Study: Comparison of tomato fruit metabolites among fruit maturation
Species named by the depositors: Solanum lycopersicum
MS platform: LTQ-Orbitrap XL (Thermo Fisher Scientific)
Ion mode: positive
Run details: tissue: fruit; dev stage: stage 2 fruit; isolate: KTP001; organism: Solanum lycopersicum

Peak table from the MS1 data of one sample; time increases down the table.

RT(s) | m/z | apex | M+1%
98 | 328.125 | 1.0e5 | -
100 | 339.155 | 1.4e5 | -
100 | 269.101 | 1.4e5 | -
100 | 577.877 | 3.3e4 | -
101 | 578.182 | 5.3e4 | -
101 | 206.026 | 4.9e4 | -
101 | 631.198 | 3.7e4 | -
101 | 282.021 | 3.5e4 | -
101 | 578.088 | 3.2e4 | -
102 | 104.107 | 1.5e5 | -
102 | 343.123 | 4.4e4 | -
102 | 235.184 | 4.3e4 | -
102 | 189.123 | 4.0e4 | -
102 | 411.044 | 3.9e4 | -
104 | 253.128 | 6.1e4 | -
104 | 229.155 | 5.6e4 | -
104 | 267.097 | 5.6e4 | -
104 | 187.155 | 3.3e4 | -
105 | 322.107 | 1.1e5 | -
105 | 262.998 | 6.0e4 | -
105 | 205.028 | 4.7e4 | -
106 | 219.027 | 9.3e4 | -
108 | 284.134 | 4.1e4 | -
108 | 577.908 | 3.8e4 | -
108 | 267.107 | 3.4e4 | -
108 | 577.990 | 3.2e4 | -
111 | 322.055 | 6.9e4 | -
111 | 113.964 | 3.3e4 | -
112 | 327.060 | 6.2e4 | -
112 | 113.023 | 4.6e4 | -
112 | 383.145 | 3.9e4 | -
112 | 106.992 | 3.4e4 | -
113 | 130.526 | 1.0e5 | -
113 | 199.239 | 7.4e4 | -
113 | 385.092 | 5.8e4 | -
113 | 280.995 | 5.6e4 | -
113 | 110.060 | 3.9e4 | -
113 | 284.018 | 3.8e4 | -
113 | 279.159 | 3.6e4 | -
113 | 151.061 | 3.3e4 | -
115 | 115.039 | 2.1e5 | -
115 | 277.092 | 2.1e5 | -
115 | 200.044 | 7.1e4 | -
115 | 315.048 | 6.0e4 | -
115 | 136.508 | 3.5e4 | -
115 | 178.036 | 3.2e4 | -
117 | 298.150 | 6.9e4 | -
117 | 240.134 | 6.9e4 | -
117 | 473.106 | 5.4e4 | -
117 | 273.073 | 4.4e4 | -
117 | 289.092 | 3.4e4 | -
118 | 577.964 | 4.3e4 | -
118 | 181.122 | 3.8e4 | -
118 | 119.070 | 3.4e4 | -
118 | 219.134 | 3.4e4 | -
120 | 251.034 | 8.2e4 | -
120 | 181.086 | 7.7e4 | -
120 | 348.129 | 3.7e4 | -
121 | 325.113 | 2.1e5 | -
121 | 199.096 | 1.6e5 | -
121 | 217.107 | 1.3e5 | 14
121 | 174.076 | 5.2e4 | -
121 | 151.039 | 3.9e4 | -
121 | 577.998 | 3.6e4 | -
121 | 121.101 | 3.5e4 | -
123 | 163.075 | 4.6e4 | -
123 | 232.154 | 3.6e4 | -
123 | 578.208 | 3.6e4 | -
124 | 199.239 | 7.1e4 | -
124 | 212.092 | 6.7e4 | -
124 | 335.074 | 4.0e4 | -
125 | 184.060 | 1.9e5 | 10
125 | 314.145 | 1.5e5 | 14
125 | 297.118 | 9.8e4 | -
125 | 135.065 | 6.5e4 | -
125 | 578.253 | 5.2e4 | -
125 | 578.124 | 3.8e4 | -
125 | 578.139 | 3.7e4 | -
125 | 223.118 | 3.5e4 | -
127 | 139.531 | 5.1e4 | -
127 | 179.070 | 3.8e4 | -
127 | 122.537 | 3.7e4 | -
129 | 578.033 | 3.9e4 | -
129 | 171.029 | 3.7e4 | -
130 | 245.006 | 1.3e5 | -
130 | 211.133 | 4.1e4 | -
130 | 578.164 | 3.3e4 | -
132 | 151.075 | 3.7e4 | -
132 | 577.881 | 3.3e4 | -
133 | 189.039 | 2.1e5 | -
133 | 161.044 | 1.6e5 | -
135 | 265.023 | 5.8e4 | -
135 | 578.056 | 4.0e4 | -
135 | 577.942 | 3.8e4 | -
135 | 578.042 | 3.6e4 | -
137 | 538.127 | 2.5e5 | 15
137 | 143.034 | 1.8e5 | -
137 | 327.060 | 6.5e4 | -
137 | 383.145 | 4.1e4 | -
139 | 193.034 | 9.6e4 | -
139 | 247.129 | 5.2e4 | -
140 | 113.133 | 1.2e5 | -
140 | 578.151 | 3.9e4 | -
140 | 172.153 | 3.5e4 | -
141 | 109.101 | 4.1e4 | -
141 | 204.123 | 3.3e4 | -
142 | 327.055 | 6.7e4 | -
145 | 327.061 | 9.4e4 | -
145 | 286.092 | 9.4e4 | -
145 | 578.322 | 8.3e4 | -
146 | 103.054 | 1.2e5 | -
146 | 578.497 | 5.9e4 | -
146 | 110.009 | 3.3e4 | -
147 | 578.447 | 4.1e4 | -
147 | 578.415 | 4.1e4 | -
149 | 508.202 | 9.0e4 | -
149 | 578.288 | 8.6e4 | -
149 | 578.262 | 5.9e4 | -
149 | 578.356 | 4.5e4 | -
150 | 166.075 | 2.1e5 | -
150 | 577.994 | 8.2e4 | -
150 | 578.217 | 5.1e4 | -
151 | 166.063 | 9.1e4 | -
151 | 578.088 | 8.1e4 | -
151 | 327.072 | 6.9e4 | -
151 | 190.097 | 3.2e4 | -
152 | 166.103 | 1.5e5 | -
152 | 166.068 | 1.4e5 | -
152 | 578.171 | 6.5e4 | -
152 | 346.150 | 6.3e4 | -
152 | 578.186 | 6.0e4 | -
152 | 166.335 | 5.6e4 | -
152 | 190.083 | 5.2e4 | -
152 | 369.322 | 4.6e4 | -
152 | 198.449 | 4.3e4 | -
152 | 578.279 | 4.2e4 | -
152 | 346.957 | 3.9e4 | -
152 | 450.162 | 3.4e4 | -
152 | 199.154 | 3.3e4 | -
153 | 327.083 | 1.6e5 | -
153 | 121.078 | 1.5e5 | -
153 | 166.069 | 1.2e5 | -
153 | 578.248 | 7.7e4 | -
153 | 166.119 | 7.0e4 | -
153 | 166.049 | 6.1e4 | -
153 | 166.161 | 5.6e4 | -
153 | 166.052 | 5.4e4 | -
153 | 190.034 | 5.3e4 | -
153 | 165.590 | 4.4e4 | -
153 | 190.023 | 4.4e4 | -
153 | 190.090 | 4.2e4 | -
153 | 199.156 | 4.0e4 | -
153 | 358.113 | 3.4e4 | -
155 | 331.165 | 2.3e5 | 19
155 | 199.238 | 1.4e5 | -
155 | 327.075 | 1.2e5 | -
155 | 107.049 | 7.7e4 | -
155 | 190.069 | 7.2e4 | -
155 | 190.107 | 6.7e4 | -
155 | 190.037 | 6.6e4 | -
155 | 285.083 | 6.1e4 | -
155 | 578.065 | 5.9e4 | -
155 | 198.452 | 4.2e4 | -
155 | 199.319 | 4.0e4 | -
155 | 185.165 | 4.0e4 | -
155 | 166.366 | 3.9e4 | -
155 | 685.281 | 3.9e4 | -
155 | 166.584 | 3.7e4 | -
155 | 166.304 | 3.5e4 | -
156 | 199.236 | 1.2e5 | -
156 | 578.019 | 7.6e4 | -
156 | 327.092 | 6.3e4 | -
156 | 578.039 | 6.2e4 | -
156 | 570.218 | 5.8e4 | -
156 | 209.092 | 5.2e4 | -
156 | 250.039 | 5.0e4 | -
156 | 167.095 | 4.5e4 | -
156 | 577.968 | 4.4e4 | -
156 | 266.011 | 4.3e4 | -
156 | 534.191 | 4.2e4 | -
156 | 550.163 | 3.3e4 | -
157 | 148.076 | 2.3e5 | -
157 | 578.080 | 8.3e4 | -
157 | 578.053 | 5.5e4 | -
157 | 165.838 | 3.9e4 | -
159 | 190.042 | 7.1e4 | -
159 | 166.110 | 5.5e4 | -
159 | 190.087 | 4.9e4 | -
159 | 328.139 | 4.7e4 | -
159 | 199.254 | 3.8e4 | -
160 | 167.093 | 8.3e4 | -
160 | 457.066 | 4.5e4 | -
160 | 577.839 | 4.0e4 | -
160 | 577.870 | 3.6e4 | -
160 | 121.065 | 3.4e4 | -
160 | 119.066 | 3.4e4 | -
160 | 153.041 | 3.1e4 | -
161 | 382.186 | 1.5e5 | 27
161 | 578.155 | 8.3e4 | -
161 | 578.130 | 7.6e4 | -
